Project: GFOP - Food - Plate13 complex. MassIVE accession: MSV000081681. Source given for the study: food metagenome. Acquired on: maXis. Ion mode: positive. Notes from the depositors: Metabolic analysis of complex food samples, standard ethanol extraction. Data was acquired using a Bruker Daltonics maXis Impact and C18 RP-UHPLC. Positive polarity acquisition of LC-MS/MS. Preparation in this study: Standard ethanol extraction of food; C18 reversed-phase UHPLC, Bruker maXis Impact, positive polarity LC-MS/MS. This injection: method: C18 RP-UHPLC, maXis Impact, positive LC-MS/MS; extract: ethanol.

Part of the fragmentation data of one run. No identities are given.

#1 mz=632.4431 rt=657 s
632.4481 100
141.1605 8
331.2041 6
177.1122 5
235.1794 4

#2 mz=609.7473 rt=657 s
609.7446 100
282.3132 10
389.2506 5
447.2940 5
505.3310 4
487.3329 3
438.2873 3

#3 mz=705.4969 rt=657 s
705.4981 100
85.1010 4
650.0988 3
703.4932 3
649.4348 3
648.7685 3

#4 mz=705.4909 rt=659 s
705.4949 100
702.4811 6
177.1111 5
702.1271 4
703.4675 3

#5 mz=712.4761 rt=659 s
712.4728 100
203.0627 4

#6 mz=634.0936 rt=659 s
632.4473 100
634.0882 90
631.3930 6
631.6520 4

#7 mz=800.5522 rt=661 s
800.5552 100
141.1616 8
117.0906 4
316.2253 3
737.5096 3
301.2145 2
746.4984 2

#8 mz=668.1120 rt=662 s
668.1149 100
151.0849 5
622.0233 5

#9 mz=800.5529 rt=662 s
800.5551 100
117.0914 3
339.9036 3
85.1013 3
199.0994 3
797.5727 3

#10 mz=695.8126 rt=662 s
693.7016 100
395.3198 86
693.4753 83
279.2153 75

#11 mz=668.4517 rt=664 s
668.4474 100
668.1162 88
668.7812 75
667.4069 12
667.9235 9
668.2634 5

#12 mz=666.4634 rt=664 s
663.4395 100
177.1141 86
331.2126 77
663.7789 72

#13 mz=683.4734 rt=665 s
683.4750 100
386.3443 11
384.3273 4
667.6078 3

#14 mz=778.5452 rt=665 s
778.5410 100
775.8471 45
775.5139 34
776.1874 24
776.5162 12
776.8516 5
257.1935 3

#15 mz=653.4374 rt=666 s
653.4388 100
141.1651 7
177.1107 5
650.1035 5

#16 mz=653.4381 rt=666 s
653.7722 100
653.4374 92
653.3256 5
652.7565 4

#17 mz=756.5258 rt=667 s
756.5282 100
141.1643 5
85.1039 3
697.7957 3

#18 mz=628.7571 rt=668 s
628.7570 100
409.2671 7
389.2440 5
563.3790 5
447.2980 4
380.2469 3

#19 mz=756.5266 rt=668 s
756.5286 100
141.1620 3
257.2473 3

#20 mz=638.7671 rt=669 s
638.7623 100
635.4141 18
635.1732 6
635.9102 5

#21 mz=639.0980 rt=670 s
639.0958 100
117.0902 5
85.0982 4
635.6505 4

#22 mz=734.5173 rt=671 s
734.5156 100
731.8217 91
732.1556 82
731.4894 77
732.4871 31
732.8168 10
732.0245 5
141.1601 5
431.2511 4

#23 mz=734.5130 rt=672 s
734.5146 100
731.8215 70
731.4904 60
732.1579 52
732.4888 30
732.8190 12
141.1666 3

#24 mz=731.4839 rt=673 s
731.4858 100
728.4650 12
729.4949 11
141.1608 8
337.7505 6
727.9709 6

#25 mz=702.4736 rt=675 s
702.4721 100
699.4484 6

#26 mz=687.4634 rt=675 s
687.4639 100
685.4331 16
141.1606 8

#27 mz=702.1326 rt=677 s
702.1386 100
699.4589 6
699.5243 5
141.1608 4
698.9590 4

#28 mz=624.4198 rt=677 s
622.0287 100
540.0070 10
477.9882 4

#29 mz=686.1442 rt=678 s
684.4475 100
671.6738 89

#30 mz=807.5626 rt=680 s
807.5605 100
804.2015 5
141.1639 4
804.5339 4

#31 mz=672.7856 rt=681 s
673.1210 100
672.7856 90
671.6898 9
671.4392 7
672.1915 6
671.9348 5

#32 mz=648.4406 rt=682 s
648.4418 100
337.0991 4
505.3358 3

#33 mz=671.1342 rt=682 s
669.4269 100
668.4523 66

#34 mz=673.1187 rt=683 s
673.1183 100
671.4406 5
669.4429 4

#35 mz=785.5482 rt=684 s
785.5511 100
141.1637 5
783.8846 5
736.1655 4

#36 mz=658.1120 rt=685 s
658.1077 100
177.1126 6

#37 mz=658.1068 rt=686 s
658.4426 100
658.1085 96
657.5316 5

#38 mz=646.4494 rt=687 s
643.4354 100
643.7686 72
644.1044 58
409.2686 15
644.4480 15
644.7724 12
467.3108 11
505.3362 11
447.2939 10
438.2881 9
389.2479 9
496.3222 7
632.0938 7
117.0887 7
621.4199 7
380.7420 6

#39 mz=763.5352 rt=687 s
763.5377 100
760.5057 10
760.1725 5

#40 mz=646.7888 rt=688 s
643.7681 100
644.1066 49
643.4373 43
644.4405 21
644.7739 12
409.2659 8
621.4241 7
525.3535 7
505.3347 6
467.8097 6
447.3004 6
389.2478 6
563.3760 6
467.3102 5
643.8766 5
390.2587 4
